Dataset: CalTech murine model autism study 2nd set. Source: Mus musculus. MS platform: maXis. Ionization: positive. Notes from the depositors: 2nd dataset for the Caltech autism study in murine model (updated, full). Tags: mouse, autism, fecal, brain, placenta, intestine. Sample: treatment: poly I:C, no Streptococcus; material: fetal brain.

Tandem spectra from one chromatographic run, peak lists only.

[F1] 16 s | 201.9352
201.936  100 / 129.147  15 / 112.113  10 / 129.098  7

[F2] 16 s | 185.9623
185.961  100 / 124.935  6 / 126.142  6 / 167.023  6 / 171.146  5

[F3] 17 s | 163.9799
163.980  100 / 120.968  14 / 104.042  4 / 138.964  4 / 162.107  4 / 86.910  3 / 143.039  3 / 103.040  2

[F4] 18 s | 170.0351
170.036  100 / 152.025  20 / 124.086  5 / 152.004  4 / 136.063  1 / 144.030  1 / 85.080  1 / 153.015  1

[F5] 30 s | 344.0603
344.060  100 / 170.042  15 / 215.024  11 / 152.034  7 / 136.078  5 / 198.053  5 / 234.009  5 / 301.991  5 / 170.917  4 / 214.956  4

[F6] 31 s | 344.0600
344.059  100 / 170.042  17 / 215.016  16 / 165.056  9 / 182.082  8 / 166.090  7 / 152.033  5 / 163.083  5 / 124.045  4 / 136.071  4

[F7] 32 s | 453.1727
322.079  100 / 132.103  67 / 304.066  48 / 86.097  31 / 240.052  20 / 276.073  18 / 323.082  15 / 212.056  15 / 258.062  14 / 194.046  12

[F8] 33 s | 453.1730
322.078  100 / 132.103  88 / 212.056  40 / 276.071  28 / 258.063  25 / 194.048  23 / 305.069  22 / 304.065  21 / 286.056  21 / 222.038  15

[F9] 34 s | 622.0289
622.031  100 / 305.102  17 / 148.063  16 / 613.164  8 / 540.015  7 / 322.071  5 / 130.049  5 / 331.961  5 / 413.979  4 / 477.987  4

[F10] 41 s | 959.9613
959.968  100 / 137.044  17 / 922.000  16 / 454.867  13 / 638.991  13 / 403.988  12 / 623.785  11 / 762.868  11 / 269.122  11 / 270.111  11

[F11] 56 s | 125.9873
84.959  100 / 100.894  12 / 102.971  7

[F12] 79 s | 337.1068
337.106  100 / 263.985  13 / 163.026  10 / 261.962  9 / 219.038  9 / 177.009  8 / 219.978  7 / 319.296  7 / 322.889  7 / 204.020  6

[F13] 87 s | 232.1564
232.153  100 / 85.030  36 / 187.145  10 / 179.082  10 / 162.972  9 / 209.983  9 / 173.054  9 / 173.080  8 / 121.067  6 / 103.023  6

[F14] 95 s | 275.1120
275.112  100 / 86.097  11 / 159.077  8 / 129.105  8 / 259.162  8 / 259.061  7 / 202.070  7 / 148.016  7 / 84.048  7 / 196.098  6

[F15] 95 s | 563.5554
136.065  100 / 563.559  51 / 314.045  22 / 561.299  22 / 395.011  21 / 312.050  19 / 428.033  18 / 549.266  17 / 169.100  16 / 508.003  16

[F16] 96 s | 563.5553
136.064  100 / 298.098  70 / 561.294  54 / 226.161  36 / 428.036  35 / 188.076  34 / 561.482  33 / 563.552  32 / 227.103  30 / 183.122  29

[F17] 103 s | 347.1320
347.135  100 / 132.102  58 / 217.109  55 / 130.052  44 / 328.213  43 / 280.182  38 / 204.122  36 / 199.092  34 / 199.181  33 / 145.040  32

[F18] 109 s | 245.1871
86.096  100 / 227.088  42 / 228.084  33 / 132.100  25 / 170.054  21 / 237.051  20 / 105.036  18 / 79.053  18 / 87.098  18 / 224.058  18

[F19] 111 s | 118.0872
118.087  100 / 118.063  16 / 117.987  13

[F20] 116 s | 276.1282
276.126  100 / 154.128  14 / 228.994  14 / 261.000  14 / 86.096  13 / 141.072  11 / 230.122  11 / 255.046  11 / 257.901  10 / 243.015  10

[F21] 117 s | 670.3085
670.306  100 / 129.100  34 / 84.044  33 / 667.862  31 / 120.082  30 / 141.104  26 / 666.864  24 / 661.322  23 / 667.334  22 / 215.142  22

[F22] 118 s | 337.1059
337.108  100 / 277.058  14 / 304.373  11 / 290.356  10 / 335.065  9 / 273.033  9 / 249.043  8 / 258.988  8 / 284.010  8 / 158.937  8

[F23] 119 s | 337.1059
337.105  100 / 212.099  12 / 189.127  11 / 187.027  10 / 238.922  10 / 240.025  9 / 283.138  9 / 205.096  9 / 209.044  9 / 252.089  9

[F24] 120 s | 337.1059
157.134  100 / 177.100  81 / 247.072  77 / 195.118  65 / 159.081  60 / 171.049  60 / 318.788  60 / 267.059  58 / 189.903  51 / 148.041  49

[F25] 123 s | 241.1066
241.107  100 / 231.212  11 / 124.077  5 / 179.094  4 / 231.091  4 / 188.859  3 / 202.106  3 / 226.109  3 / 237.013  2 / 138.092  2

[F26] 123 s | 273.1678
273.168  100 / 255.126  14 / 208.004  13 / 201.094  11 / 156.013  11 / 218.942  9 / 252.013  9 / 254.068  9 / 84.086  8 / 223.980  7

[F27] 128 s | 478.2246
478.223  100 / 349.179  67 / 333.128  54 / 162.023  48 / 177.034  32 / 153.128  30 / 331.170  29 / 231.046  29 / 155.087  28 / 332.158  25

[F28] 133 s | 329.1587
329.162  100 / 149.059  21 / 313.164  15 / 207.001  11 / 132.014  10 / 148.085  10 / 269.101  10 / 121.109  10 / 308.662  9 / 135.077  9

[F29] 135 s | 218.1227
218.122  100 / 201.093  25 / 114.127  15 / 172.118  13 / 178.016  10 / 113.122  10 / 197.144  9 / 87.025  8 / 155.077  8 / 188.144  7

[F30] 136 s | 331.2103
331.213  100 / 329.195  15 / 149.060  14 / 293.028  7 / 127.111  7 / 308.670  7 / 329.235  6 / 290.086  6 / 184.093  6 / 109.099  5

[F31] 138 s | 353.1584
353.154  100 / 314.036  9 / 125.036  8 / 159.083  8 / 127.077  7 / 316.005  7 / 351.105  7 / 191.076  7 / 270.115  7 / 292.031  7

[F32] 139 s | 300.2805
300.279  100 / 140.141  31 / 209.153  22 / 223.163  14 / 246.229  11 / 171.125  10 / 206.088  10 / 227.186  10 / 153.052  9 / 170.083  7

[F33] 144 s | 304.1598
304.160  100 / 302.145  38 / 246.118  31 / 212.114  27 / 200.166  20 / 258.121  15 / 113.060  11 / 181.120  11 / 287.128  10 / 196.141  10

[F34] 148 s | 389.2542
389.255  100 / 255.000  6 / 177.039  6 / 309.174  4 / 387.198  4 / 386.972  4 / 337.203  4 / 196.947  4 / 241.011  4 / 293.231  4

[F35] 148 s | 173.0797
173.079  100 / 156.102  21 / 149.055  17 / 104.011  14 / 146.037  13 / 150.011  12 / 128.988  12 / 132.009  12 / 149.938  11 / 157.106  11

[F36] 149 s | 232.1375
232.139  100 / 215.111  16 / 212.008  12 / 158.001  11 / 87.029  11 / 113.098  10 / 204.081  9 / 139.073  9 / 217.114  9 / 161.031  8

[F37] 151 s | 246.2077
160.113  100 / 202.127  93 / 184.116  65 / 246.204  45 / 124.076  44 / 206.118  43 / 203.129  41 / 211.097  35 / 161.116  31 / 135.087  30

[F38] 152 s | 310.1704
310.171  100 / 138.023  72 / 198.045  58 / 180.037  3 / 139.025  3 / 120.010  2 / 199.046  2 / 308.208  2 / 200.042  2 / 255.045  2

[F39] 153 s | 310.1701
310.170  100 / 138.023  75 / 198.045  63 / 180.032  5 / 189.209  5 / 139.025  5 / 239.049  5 / 200.040  4 / 165.067  4 / 275.138  4

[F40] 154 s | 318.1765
318.175  100 / 182.159  15 / 273.176  10 / 272.179  10 / 98.030  8 / 240.148  8 / 205.095  8 / 316.208  8 / 241.255  8 / 217.259  7

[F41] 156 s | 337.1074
335.234  100 / 257.005  87 / 151.003  82 / 335.186  77 / 159.111  70 / 315.084  70 / 84.082  68 / 335.147  68 / 119.087  65 / 236.986  65

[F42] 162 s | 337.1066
337.106  100 / 218.909  11 / 154.940  8 / 211.059  8 / 156.076  7 / 335.279  7 / 239.147  7 / 249.986  7 / 294.242  7 / 175.012  6

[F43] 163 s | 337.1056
337.110  100 / 132.014  17 / 135.028  15 / 335.185  15 / 295.004  14 / 286.139  13 / 138.997  12 / 149.010  11 / 221.175  11 / 267.178  10

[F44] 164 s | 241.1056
241.106  100 / 161.998  13 / 209.009  11 / 106.027  11 / 193.026  11 / 195.122  11 / 143.077  10 / 197.041  10 / 223.098  10 / 208.082  9

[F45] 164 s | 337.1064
337.105  100 / 335.209  16 / 279.986  15 / 129.963  14 / 131.067  11 / 234.012  11 / 291.013  11 / 144.095  11 / 302.053  11 / 128.063  10

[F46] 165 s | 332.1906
332.188  100 / 149.059  51 / 212.113  28 / 230.123  16 / 314.305  16 / 285.006  13 / 330.301  13 / 289.132  12 / 294.028  12 / 312.288  12

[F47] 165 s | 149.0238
149.023  100 / 104.014  14 / 129.996  11 / 128.023  11 / 131.045  11 / 107.925  10 / 102.051  8 / 130.082  8 / 119.020  8

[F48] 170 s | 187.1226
187.122  100 / 173.117  25 / 181.946  21 / 97.033  16 / 165.080  16 / 155.106  13 / 163.119  13 / 177.084  13 / 178.034  12 / 181.066  12

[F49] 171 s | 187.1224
187.125  100 / 109.103  18 / 173.115  17 / 155.104  15 / 84.085  14 / 156.071  13 / 183.020  12 / 143.062  12 / 171.991  12 / 127.073  11

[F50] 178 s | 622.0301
622.030  100 / 540.005  11 / 274.930  6 / 247.931  5 / 596.005  5 / 101.121  4 / 288.932  4 / 411.973  4 / 337.199  4 / 241.947  4

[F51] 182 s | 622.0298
622.029  100 / 558.017  15 / 477.991  13 / 269.937  8 / 243.940  6 / 331.950  5 / 475.998  5 / 311.950  4 / 529.036  4 / 540.017  4

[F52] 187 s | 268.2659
268.268  100 / 100.075  13 / 245.977  10 / 251.208  10 / 100.966  10 / 207.208  10 / 75.007  9 / 143.006  9 / 151.128  9 / 172.964  9

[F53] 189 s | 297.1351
133.064  100 / 297.134  29 / 147.075  15 / 253.095  11 / 135.040  10 / 85.065  9 / 134.065  8 / 295.275  8 / 251.005  8 / 255.128  7

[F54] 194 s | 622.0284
622.028  100 / 245.936  11 / 393.972  9 / 267.942  6 / 331.952  5 / 477.990  5 / 522.193  4 / 246.935  4 / 586.000  4 / 168.005  4

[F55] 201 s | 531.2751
119.086  100 / 531.276  27 / 263.130  11 / 133.066  11 / 120.089  10 / 397.203  8 / 307.119  4 / 118.087  4 / 411.181  3 / 264.131  3

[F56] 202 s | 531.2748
119.086  100 / 531.274  24 / 263.128  20 / 120.089  13 / 133.065  10 / 135.084  9 / 118.086  8 / 415.213  7 / 397.209  6 / 264.133  5

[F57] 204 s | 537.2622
119.085  100 / 415.210  89 / 123.059  80 / 135.080  30 / 281.146  16 / 427.697  12 / 416.227  11 / 129.054  11 / 124.100  8 / 123.104  7

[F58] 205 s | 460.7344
460.739  100 / 119.087  48 / 393.699  24 / 135.081  16 / 327.831  15 / 415.206  14 / 335.034  13 / 181.045  13 / 425.211  12 / 85.026  11

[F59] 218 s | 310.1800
310.180  100 / 287.154  13 / 291.198  9 / 247.983  7 / 143.001  7 / 275.013  7 / 128.993  6 / 237.026  6 / 237.121  6 / 149.010  6

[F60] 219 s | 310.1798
310.176  100 / 276.148  25 / 296.301  15 / 205.025  13 / 290.968  11 / 184.073  11 / 258.137  11 / 281.969  11 / 268.086  10 / 308.268  9
